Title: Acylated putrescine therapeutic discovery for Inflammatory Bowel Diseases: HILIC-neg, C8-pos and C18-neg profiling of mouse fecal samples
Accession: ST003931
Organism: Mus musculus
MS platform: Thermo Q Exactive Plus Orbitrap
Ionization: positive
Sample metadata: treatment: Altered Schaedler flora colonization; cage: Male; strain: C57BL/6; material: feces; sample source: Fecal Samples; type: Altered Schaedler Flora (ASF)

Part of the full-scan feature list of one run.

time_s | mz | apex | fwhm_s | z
42 | 350.208 | 6.2e5 | 4 | -
42 | 388.255 | 5.8e5 | 3 | -
42 | 263.139 | 5.7e5 | 4 | -
42 | 554.262 | 5.7e5 | 4 | -
42 | 510.235 | 5.7e5 | 3 | -
42 | 375.191 | 5.7e5 | 3 | -
42 | 324.156 | 5.7e5 | 4 | -
42 | 564.360 | 5.6e5 | 3 | -
42 | 394.151 | 5.3e5 | 3 | -
42 | 319.202 | 5.3e5 | 3 | -
42 | 332.198 | 5.3e5 | 3 | -
42 | 226.144 | 5.2e5 | 4 | -
42 | 572.274 | 5.2e5 | 4 | -
42 | 263.103 | 5.1e5 | 4 | -
42 | 360.193 | 4.9e5 | 4 | -
42 | 334.177 | 4.7e5 | 3 | -
42 | 516.155 | 4.7e5 | 3 | -
42 | 304.151 | 4.7e5 | 3 | -
42 | 245.100 | 4.6e5 | 3 | -
42 | 449.200 | 4.6e5 | 3 | -
42 | 326.172 | 4.5e5 | 4 | -
42 | 498.261 | 4.5e5 | 3 | -
42 | 435.166 | 4.4e5 | 3 | -
42 | 294.182 | 4.3e5 | 8 | -
42 | 245.186 | 4.3e5 | 3 | -
42 | 231.121 | 4.3e5 | 3 | -
42 | 300.202 | 4.2e5 | 3 | -
42 | 344.197 | 4.2e5 | 3 | -
42 | 228.069 | 4.1e5 | 3 | -
42 | 253.155 | 4.1e5 | 8 | -
42 | 400.255 | 4.1e5 | 3 | -
42 | 380.219 | 4.1e5 | 3 | -
42 | 290.160 | 4.1e5 | 3 | -
42 | 364.224 | 4.1e5 | 3 | -
42 | 454.234 | 3.8e5 | 4 | -
42 | 233.092 | 3.8e5 | 4 | -
42 | 325.176 | 3.7e5 | 4 | -
42 | 325.140 | 3.7e5 | 4 | -
42 | 366.182 | 3.5e5 | 4 | -
42 | 343.162 | 3.4e5 | 4 | -
42 | 261.145 | 3.4e5 | 3 | -
42 | 221.165 | 3.4e5 | 3 | -
42 | 399.261 | 3.4e5 | 3 | -
42 | 328.140 | 3.3e5 | 3 | -
42 | 237.160 | 3.3e5 | 8 | -
42 | 309.182 | 3.3e5 | 4 | -
42 | 237.124 | 3.3e5 | 8 | -
42 | 298.090 | 3.3e5 | 5 | -
42 | 430.266 | 3.3e5 | 3 | -
42 | 330.167 | 3.3e5 | 3 | -
42 | 344.182 | 3.3e5 | 3 | -
42 | 245.137 | 3.3e5 | 3 | -
42 | 295.129 | 3.2e5 | 3 | -
42 | 253.166 | 3.2e5 | 5 | -
42 | 259.116 | 3.2e5 | 3 | -
42 | 339.156 | 3.2e5 | 3 | -
42 | 358.198 | 3.1e5 | 3 | -
42 | 354.185 | 3.1e5 | 3 | -
42 | 317.158 | 3.1e5 | 3 | -
42 | 296.161 | 3.0e5 | 5 | -
42 | 395.204 | 2.9e5 | 4 | -
42 | 249.112 | 2.8e5 | 6 | -
42 | 328.224 | 2.8e5 | 3 | -
42 | 351.155 | 2.8e5 | 3 | -
42 | 474.175 | 2.8e5 | 3 | -
42 | 267.171 | 2.8e5 | 4 | -
42 | 475.327 | 2.8e5 | 3 | -
42 | 346.197 | 2.8e5 | 2 | -
42 | 275.111 | 2.8e5 | 2 | -
42 | 374.208 | 2.8e5 | 3 | -
42 | 378.203 | 2.7e5 | 4 | -
42 | 355.187 | 2.7e5 | 4 | -
42 | 446.261 | 2.7e5 | 3 | -
42 | 348.192 | 2.7e5 | 4 | -
42 | 283.108 | 2.6e5 | 3 | -
42 | 337.213 | 2.6e5 | 4 | -
42 | 234.134 | 2.5e5 | 4 | -
42 | 562.345 | 2.5e5 | 3 | -
42 | 244.155 | 2.5e5 | 4 | -
42 | 258.074 | 2.4e5 | 4 | -
42 | 369.178 | 2.3e5 | 4 | -
42 | 396.192 | 2.2e5 | 2 | -
42 | 230.139 | 2.2e5 | 10 | -
42 | 349.176 | 2.2e5 | 4 | -
42 | 280.118 | 2.2e5 | 4 | -
42 | 269.186 | 2.2e5 | 3 | -
42 | 372.169 | 1.3e6 | 3 | 1
42 | 274.238 | 1.2e6 | 3 | 1
42 | 488.253 | 1.0e6 | 3 | 1
42 | 533.298 | 1.0e6 | 4 | 1
42 | 292.249 | 9.3e5 | 3 | -
42 | 231.171 | 7.8e5 | 3 | -
42 | 321.218 | 7.7e5 | 3 | -
42 | 239.140 | 6.9e5 | 5 | -
42 | 247.129 | 6.7e5 | 3 | -
42 | 453.344 | 6.3e5 | 3 | -
42 | 304.176 | 5.9e5 | 4 | -
42 | 352.224 | 5.1e5 | 4 | -
42 | 340.187 | 5.0e5 | 4 | -
42 | 300.156 | 4.9e5 | 3 | -
42 | 323.161 | 4.6e5 | 4 | -
42 | 391.159 | 4.5e5 | 3 | -
42 | 232.155 | 4.4e5 | 4 | -
42 | 276.145 | 4.4e5 | 5 | -
42 | 535.276 | 4.2e5 | 3 | -
42 | 444.281 | 4.1e5 | 3 | -
42 | 458.297 | 4.1e5 | 3 | -
42 | 279.171 | 4.0e5 | 4 | -
42 | 288.254 | 4.0e5 | 3 | -
42 | 251.140 | 3.8e5 | 4 | -
42 | 401.160 | 3.8e5 | 4 | -
42 | 346.213 | 3.8e5 | 3 | -
42 | 392.219 | 3.7e5 | 5 | -
42 | 277.155 | 3.4e5 | 3 | -
42 | 387.191 | 3.4e5 | 3 | -
42 | 410.175 | 3.3e5 | 3 | -
42 | 276.108 | 3.3e5 | 4 | -
42 | 353.171 | 3.3e5 | 8 | -
42 | 268.118 | 3.2e5 | 3 | -
42 | 320.280 | 3.2e5 | 3 | -
42 | 596.257 | 3.2e5 | 2 | -
42 | 287.160 | 3.2e5 | 3 | -
42 | 357.148 | 3.1e5 | 3 | -
42 | 281.114 | 3.0e5 | 4 | -
42 | 339.192 | 3.0e5 | 4 | -
42 | 465.190 | 2.9e5 | 6 | -
42 | 568.314 | 2.9e5 | 4 | -
42 | 342.213 | 2.8e5 | 3 | -
42 | 491.149 | 2.8e5 | 3 | -
42 | 320.161 | 2.7e5 | 4 | -
42 | 296.197 | 2.7e5 | 4 | -
42 | 514.285 | 2.6e5 | 3 | -
42 | 474.292 | 2.6e5 | 3 | -
42 | 382.234 | 2.5e5 | 7 | -
42 | 425.240 | 2.5e5 | 3 | -
42 | 243.171 | 2.5e5 | 4 | -
42 | 400.222 | 2.5e5 | 4 | -
42 | 383.193 | 2.5e5 | 3 | -
42 | 302.208 | 2.5e5 | 3 | -
42 | 354.214 | 2.4e5 | 5 | -
42 | 397.209 | 2.4e5 | 3 | -
42 | 598.337 | 2.4e5 | 3 | -
42 | 225.076 | 2.4e5 | 4 | -
42 | 245.079 | 2.4e5 | 4 | -
42 | 342.156 | 2.4e5 | 4 | -
42 | 315.171 | 2.3e5 | 4 | -
42 | 532.217 | 2.3e5 | 3 | -
42 | 563.323 | 5.4e5 | 4 | -
42 | 477.272 | 5.2e5 | 4 | -
42 | 414.271 | 5.0e5 | 3 | -
42 | 538.283 | 4.3e5 | 3 | -
42 | 518.263 | 4.3e5 | 3 | -
42 | 571.275 | 3.5e5 | 3 | -
42 | 356.229 | 3.4e5 | 3 | -
42 | 242.187 | 3.1e5 | 3 | -
42 | 318.192 | 3.1e5 | 4 | -
42 | 275.139 | 3.0e5 | 4 | -
42 | 335.101 | 3.0e5 | 4 | -
42 | 371.195 | 3.0e5 | 4 | -
42 | 901.365 | 3.0e5 | 5 | -
42 | 515.316 | 2.9e5 | 3 | -
42 | 502.323 | 2.8e5 | 3 | -
42 | 377.193 | 2.7e5 | 5 | -
42 | 384.224 | 2.7e5 | 3 | -
42 | 569.295 | 2.6e5 | 3 | -
42 | 450.203 | 2.6e5 | 2 | -
42 | 592.299 | 2.6e5 | 2 | -
42 | 283.129 | 2.6e5 | 3 | -
42 | 274.165 | 2.5e5 | 3 | -
42 | 352.187 | 2.4e5 | 4 | -
42 | 324.145 | 2.4e5 | 4 | -
42 | 242.150 | 2.4e5 | 4 | -
42 | 226.119 | 2.3e5 | 4 | -
42 | 386.239 | 2.2e5 | 4 | -
42 | 562.223 | 2.2e5 | 2 | -
43 | 903.381 | 7.0e5 | 3 | 1
43 | 531.312 | 4.8e5 | 3 | 1
43 | 340.260 | 3.9e5 | 4 | -
43 | 227.128 | 3.4e5 | 4 | -
43 | 515.286 | 3.1e5 | 3 | -
43 | 224.092 | 2.9e5 | 4 | -
43 | 239.089 | 2.8e5 | 4 | -
43 | 394.198 | 2.7e5 | 4 | -
43 | 597.290 | 2.7e5 | 3 | -
43 | 338.171 | 2.4e5 | 4 | -
43 | 269.113 | 2.4e5 | 8 | -
43 | 336.203 | 2.4e5 | 3 | -
43 | 376.187 | 2.4e5 | 4 | -
43 | 285.181 | 2.3e5 | 4 | -
43 | 566.429 | 2.3e5 | 3 | -
43 | 395.229 | 2.2e5 | 2 | -
43 | 549.292 | 1.1e6 | 3 | 1
43 | 541.267 | 1.0e6 | 4 | 1
43 | 499.255 | 6.1e5 | 6 | -
43 | 511.256 | 4.0e5 | 4 | -
43 | 227.176 | 3.7e5 | 5 | -
43 | 281.093 | 3.6e5 | 3 | -
43 | 370.244 | 3.6e5 | 4 | -
43 | 555.282 | 3.5e5 | 5 | -
43 | 317.114 | 3.4e5 | 5 | -
